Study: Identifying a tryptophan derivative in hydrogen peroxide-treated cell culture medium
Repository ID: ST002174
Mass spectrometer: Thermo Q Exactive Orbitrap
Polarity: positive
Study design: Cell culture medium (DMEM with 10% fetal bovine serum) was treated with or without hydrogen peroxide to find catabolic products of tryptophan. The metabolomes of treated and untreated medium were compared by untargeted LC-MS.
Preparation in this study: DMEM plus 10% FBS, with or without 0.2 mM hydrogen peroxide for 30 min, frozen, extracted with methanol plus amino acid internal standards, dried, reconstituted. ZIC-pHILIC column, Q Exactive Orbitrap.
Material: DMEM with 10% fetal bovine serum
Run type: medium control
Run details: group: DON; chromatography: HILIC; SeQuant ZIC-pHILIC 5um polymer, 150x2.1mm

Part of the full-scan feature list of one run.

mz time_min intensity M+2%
148.0599 14.78 5.1e4 -
106.0498 14.78 4.0e4 -
205.1539 14.78 3.1e4 -
244.1899 14.78 2.6e4 -
120.0655 14.80 9.1e4 -
74.1083 14.80 6.0e4 -
103.8135 14.82 4.1e4 -
104.4019 14.82 3.5e4 -
104.3996 14.82 2.8e4 -
284.8686 14.82 2.8e4 -
104.1647 14.84 3.1e5 -
118.0793 14.84 5.2e4 -
239.9218 14.84 5.2e4 -
172.1156 14.84 4.0e4 -
198.9428 14.84 3.9e4 -
157.0797 14.84 3.4e4 -
112.0508 14.84 3.2e4 -
103.8157 14.84 3.1e4 -
106.1114 14.86 2.0e5 -
224.9783 14.86 1.0e5 17
233.9141 14.86 9.5e4 -
240.9557 14.86 8.8e4 -
102.0555 14.86 3.7e4 -
144.9504 14.86 2.9e4 -
237.9104 14.86 2.5e4 -
104.0494 14.89 2.8e5 -
104.1655 14.89 1.2e5 -
223.9443 14.89 5.2e4 -
102.0919 14.89 3.1e4 -
204.9124 14.89 2.6e4 -
152.0563 14.89 2.5e4 -
90.0555 14.91 4.1e4 -
116.1071 14.91 3.6e4 -
260.1959 14.93 5.9e4 -
180.8939 14.93 2.7e4 -
104.0714 14.95 2.8e5 -
114.1279 14.97 5.7e4 -
144.1128 14.97 4.2e4 -
104.0877 15.02 3.2e5 -
164.9202 15.11 1.2e5 -
110.0715 15.11 1.1e5 -
89.0715 15.11 4.0e4 -
102.1031 15.15 7.7e4 -
218.9835 15.18 4.0e4 -
212.0396 15.20 4.5e4 -
212.1516 15.22 4.2e4 -
144.9508 15.25 2.6e4 -
203.0060 15.27 4.3e4 -
122.0714 15.36 4.3e4 -
261.1201 15.36 2.6e4 -
265.1109 15.41 2.0e5 -
92.0711 15.43 3.0e4 -
365.6777 15.45 3.4e4 -
134.1175 15.55 2.9e4 -
212.1500 15.57 4.5e4 -
145.0134 15.57 3.1e4 -
105.0426 15.64 3.1e4 -
189.1341 15.66 5.7e4 -
139.0501 15.71 6.4e4 -
309.0872 15.78 5.0e4 -
175.1437 15.78 2.8e4 -
308.0901 15.80 6.5e4 10
273.1548 15.91 4.6e4 -
220.9247 15.98 3.5e4 -
203.1498 16.10 2.1e5 -
235.9122 16.10 8.6e4 -
250.0502 16.12 1.0e5 -
165.0674 16.12 6.1e4 -
299.1091 16.12 2.5e4 -
99.0557 16.15 2.5e4 -
178.1335 16.24 6.0e4 -
193.0942 16.24 4.6e4 -
212.1500 16.24 4.5e4 -
145.0140 16.24 2.7e4 -
144.9501 16.31 2.6e4 -
164.9297 16.45 3.4e4 -
142.9480 16.52 6.3e4 -
212.0393 16.52 4.5e4 -
142.0516 16.52 3.4e4 -
357.2485 16.61 3.7e4 -
217.9496 16.65 3.6e4 -
179.1281 16.68 5.4e4 -
73.0767 16.70 3.7e4 -
298.1864 16.70 2.6e4 -
76.0763 16.75 1.4e5 -
189.1593 16.77 1.3e5 -
212.1506 16.91 3.9e4 -
166.0642 16.93 7.4e4 -
164.9810 16.93 5.2e4 -
157.0282 16.95 4.7e4 -
165.0699 17.05 2.8e4 -
144.9274 17.16 5.0e4 -
137.9837 17.21 1.4e5 -
122.0064 17.21 1.3e5 -
117.1024 17.37 6.5e4 -
155.0788 17.39 2.6e4 -
70.0658 17.42 1.1e5 -
134.0941 17.42 1.1e5 -
117.0678 17.42 7.0e4 -
86.0970 17.44 7.7e4 -
97.0765 17.44 3.4e4 -
144.9502 17.44 2.7e4 -
100.0761 17.46 9.4e4 -
133.1244 17.51 3.5e4 -
116.0931 17.53 2.7e4 -
72.0814 17.65 7.9e4 -
212.0395 17.79 4.8e4 -
124.0412 17.88 1.1e5 -
227.2223 17.88 6.8e4 -
216.6313 17.88 2.9e4 -
120.9724 17.93 8.8e4 -
144.1018 17.93 8.0e4 -
139.0500 17.95 6.6e4 -
247.1644 18.04 3.4e4 -
123.5944 18.11 7.6e4 -
162.9288 18.13 8.5e4 -
304.9359 18.13 3.0e4 -
195.9738 18.23 3.2e4 -
197.0079 18.30 5.0e4 -
143.0484 18.30 4.2e4 -
100.1304 18.30 3.0e4 -
255.0967 18.43 1.5e5 -
123.0553 18.48 1.0e5 -
100.0941 18.48 3.0e4 -
83.0861 18.55 7.6e4 -
147.0796 18.81 1.1e5 -
147.1444 18.83 1.3e5 -
212.1494 18.83 5.5e4 -
145.0130 18.83 2.6e4 -
212.0377 18.85 5.8e4 -
130.1126 18.85 4.6e4 -
225.0513 18.90 5.1e4 -
267.1117 18.92 7.3e4 -
139.0500 18.92 6.8e4 -
130.0595 18.92 6.0e4 -
249.0662 18.92 3.5e4 -
112.0759 18.92 3.0e4 -
85.0847 18.95 7.9e4 -
212.0389 18.95 7.3e4 -
155.0913 18.95 3.9e4 -
267.0612 18.95 3.0e4 -
289.0432 18.95 3.0e4 -
231.0683 18.97 5.2e4 -
251.1342 18.97 4.8e4 -
124.0436 18.97 2.7e4 -
154.1297 18.97 2.7e4 -
129.1023 18.99 2.5e5 -
148.1096 18.99 8.3e4 -
366.2136 18.99 7.4e4 -
212.1513 18.99 7.3e4 -
210.1081 18.99 6.2e4 -
199.1161 18.99 5.5e4 -
266.0777 18.99 5.2e4 -
600.2823 18.99 4.3e4 -
191.0761 19.01 2.9e5 -
177.1085 19.01 1.2e5 -
226.0854 19.01 1.0e5 -
154.1234 19.01 9.9e4 -
147.0802 19.03 2.1e5 -
209.0741 19.03 8.6e4 13
147.0150 19.03 3.5e4 -
147.1455 19.06 1.5e5 -
155.0922 19.06 3.7e4 -
137.1162 19.06 3.5e4 -
199.0901 19.08 4.1e4 -
406.1880 19.10 9.5e4 -
99.0921 19.10 3.8e4 -
291.0229 19.10 2.7e4 -
144.9502 19.12 2.8e4 -
155.1608 19.12 2.7e4 -
128.0707 19.17 5.6e4 -
102.0917 19.19 6.6e4 -
147.0793 19.31 4.2e4 -
145.0138 19.31 2.7e4 -
193.0942 19.56 3.0e4 -
124.0412 19.61 1.1e5 -
139.0500 19.61 6.3e4 -
144.9500 19.65 3.0e4 -
175.1598 19.70 1.3e5 -
212.0395 19.77 6.0e4 -
145.0135 19.79 2.9e4 -
88.0874 19.83 7.0e4 -
180.1589 19.86 3.1e4 -
175.2459 19.88 5.8e4 -
82.0143 19.88 2.7e4 -
116.0708 19.90 2.7e5 -
212.1504 19.90 6.5e4 -
194.0841 19.90 5.3e4 -
177.1251 19.90 4.8e4 -
253.0952 19.90 3.3e4 -
121.9663 19.90 3.2e4 -
139.0500 19.92 6.8e4 -
160.1805 19.92 4.3e4 -
180.0441 19.95 1.4e5 -
158.0921 19.97 1.7e5 -
254.0915 19.97 4.9e4 -
70.0657 19.97 3.7e4 -
103.9556 19.97 3.2e4 -
199.1687 19.97 2.7e4 -
184.1299 19.99 2.8e5 -
197.1003 19.99 2.5e5 -
219.1081 19.99 2.1e5 -
219.0822 19.99 6.5e4 -
186.1329 19.99 5.9e4 -
238.1139 19.99 4.5e4 -
140.0211 19.99 4.2e4 -
185.2632 19.99 3.9e4 -
237.0800 19.99 2.8e4 -
195.1223 19.99 2.7e4 -
144.9508 19.99 2.6e4 -
185.1729 20.01 2.3e5 -
185.0820 20.01 2.0e5 -
386.2055 20.01 8.8e4 -
122.0845 20.01 7.3e4 -
172.1522 20.01 3.8e4 -
212.1509 20.03 6.4e4 -
167.1033 20.03 5.9e4 -
207.1086 20.06 1.1e5 -
127.0978 20.06 7.0e4 -
229.1163 20.08 9.8e4 -
82.0144 20.08 2.6e4 -
187.1307 20.10 7.1e4 -
396.2138 20.10 4.2e4 -
166.9799 20.10 3.1e4 -
229.0902 20.10 2.9e4 -
98.0605 20.12 2.8e4 -
185.1717 20.14 2.1e5 -
138.1052 20.17 9.3e4 -
292.0740 20.17 4.9e4 -
124.0412 20.19 1.1e5 -
185.0805 20.21 2.4e5 -
212.0377 20.21 6.4e4 -
182.0233 20.21 4.9e4 -
187.1261 20.21 4.5e4 -
194.1534 20.21 4.4e4 -
121.0396 20.21 2.6e4 -
228.1951 20.23 4.4e4 -
135.1167 20.23 2.7e4 -
175.0749 20.25 9.2e4 -
136.1026 20.25 3.8e4 -
175.1609 20.28 2.7e5 -
166.0459 20.28 3.8e4 -
186.1329 20.28 3.8e4 -
185.0817 20.34 1.2e5 -
212.0393 20.34 4.9e4 -
212.1492 20.45 4.7e4 -
175.0772 20.48 1.1e5 -
145.0136 20.50 2.6e4 -
125.0379 20.55 1.4e5 -
124.0412 20.55 1.1e5 -
189.1339 20.55 2.6e4 -
175.1614 20.57 7.8e4 -
185.1734 20.59 4.4e4 -
139.0500 20.68 6.7e4 -
145.0139 20.68 2.6e4 -
139.0500 20.92 6.0e4 -
75.0559 21.01 3.5e4 -
175.0768 21.01 3.2e4 -
212.1491 21.08 3.9e4 -
212.0385 21.12 5.1e4 -
124.0412 21.24 9.4e4 -
143.0483 21.33 4.0e4 -
256.9827 21.43 2.6e4 -
145.1082 21.47 7.0e4 -
121.9580 21.49 3.9e4 -
157.0282 21.52 4.9e4 -
212.1493 21.70 4.5e4 -
133.0971 21.70 3.7e4 -
130.0975 21.73 1.4e5 -
118.0977 21.77 3.2e4 -
139.0501 21.79 6.8e4 -
146.1650 21.79 6.3e4 -
212.0380 21.79 5.2e4 -
212.0392 22.23 5.5e4 -
144.9500 22.23 2.6e4 -
124.0422 22.63 7.0e4 -
351.9364 22.67 4.0e4 -
145.0139 22.67 2.7e4 -
297.9592 22.74 3.8e4 -
375.9363 22.86 3.2e4 -
233.9669 22.86 3.1e4 -
274.9932 22.86 2.8e4 -
119.0397 22.90 2.6e5 -
193.0943 22.90 6.7e4 -
374.9024 22.90 3.6e4 -
251.9773 22.90 2.5e4 -
197.0164 22.93 1.1e5 -
378.8995 22.93 2.8e4 -
221.0163 22.93 2.5e4 -
198.0004 22.95 8.1e4 -
212.1511 22.97 5.4e4 -
250.9934 23.02 2.5e4 -
301.1462 23.09 4.0e4 -
124.0412 23.11 1.0e5 -
120.0238 23.11 8.7e4 -
212.1494 23.11 5.0e4 -
100.0248 23.11 4.4e4 -
174.0006 23.11 4.4e4 -
406.1882 23.16 1.4e5 -
212.0377 23.20 5.4e4 -
273.9592 23.20 2.9e4 -
397.1830 23.20 2.7e4 -
116.0021 23.41 8.1e4 -
96.9578 23.53 9.5e4 -
181.9385 23.65 6.1e4 28
124.0411 23.74 6.6e4 -
124.0411 23.88 6.7e4 -
296.9251 23.88 3.1e4 -
164.9203 23.95 1.0e5 -
219.9821 23.97 3.0e4 -
124.0413 24.04 6.7e4 -
250.0502 24.11 1.4e5 -
212.0394 24.13 4.6e4 -
124.0414 24.15 5.8e4 -
128.9273 24.20 2.7e4 -
218.9483 24.27 2.5e4 -
128.9266 24.31 9.7e4 -
142.0053 24.37 2.9e4 -
144.9272 24.39 2.5e5 -
140.9712 24.39 2.1e5 -
162.9286 24.39 1.9e5 -
120.9723 24.39 1.3e5 -
136.9494 24.39 5.6e4 -
78.9562 24.39 5.1e4 -
228.9502 24.39 3.7e4 -
186.9434 24.42 1.8e5 -
206.9426 24.42 7.5e4 -
132.9647 24.42 7.3e4 -
235.0796 24.42 6.0e4 -
204.9124 24.42 5.4e4 -
250.9322 24.42 5.0e4 -
184.9194 24.42 4.2e4 -
142.9476 24.42 2.9e4 -
256.0580 24.46 1.4e5 -
236.0721 24.46 3.2e4 -
166.9745 24.49 8.9e4 -
378.8780 24.49 5.6e4 -
286.9272 24.49 5.5e4 -
334.8638 24.49 3.1e4 -
484.8940 24.52 1.3e5 -
358.8787 24.52 7.9e4 -
296.0504 24.52 6.9e4 -
312.9064 24.52 6.6e4 -
270.8839 24.52 5.0e4 -
253.9227 24.52 4.7e4 -
319.8944 24.52 4.3e4 -
218.1533 24.52 3.5e4 -
374.8564 24.56 8.1e4 -
252.0244 24.56 6.8e4 -
602.3476 24.59 1.3e5 -
864.8135 24.59 6.7e4 -
433.8815 24.59 4.8e4 -
212.9912 24.59 4.4e4 -
414.8489 24.59 4.3e4 -
678.7685 24.59 4.3e4 -
214.9394 24.59 3.4e4 -
168.9862 24.63 3.2e5 -
561.8274 24.63 1.7e5 -
448.8493 24.63 1.0e5 -
129.0558 24.63 7.6e4 -
128.9716 24.63 6.8e4 -
157.0784 24.63 5.1e4 -
403.0254 24.63 4.1e4 -
106.9517 24.63 4.0e4 -
541.8181 24.66 3.1e5 -
298.9213 24.66 2.7e5 -
675.3390 24.66 2.6e5 -
664.3475 24.66 2.6e5 -
728.3206 24.66 1.9e5 -
791.7909 24.66 1.8e5 -
443.9029 24.66 1.7e5 -
359.2391 24.66 1.5e5 -
686.3302 24.66 1.4e5 -
656.8009 24.66 1.3e5 -
770.3105 24.66 1.3e5 -
917.7638 24.66 1.3e5 -
938.2760 24.66 1.2e5 -
572.8051 24.66 9.5e4 -
128.5484 24.66 9.0e4 -
169.0650 24.66 8.5e4 -
689.7721 24.66 8.4e4 -
820.8194 24.66 8.3e4 -
711.7550 24.66 7.7e4 -
897.7554 24.66 7.4e4 -
907.2750 24.66 7.4e4 -
568.8731 24.66 6.9e4 -
708.3111 24.66 6.8e4 -
152.9480 24.66 6.7e4 -
381.0316 24.66 6.2e4 -
538.3742 24.66 5.9e4 -
793.7645 24.66 5.8e4 -
226.1946 24.66 5.5e4 -
88.3565 24.66 4.4e4 -
465.0630 24.66 4.4e4 -
750.3020 24.66 4.1e4 -
537.8728 24.70 3.0e5 -
804.7557 24.70 2.8e5 -
209.9719 24.70 2.6e5 -
698.7665 24.70 2.3e5 -
622.3564 24.70 2.3e5 -
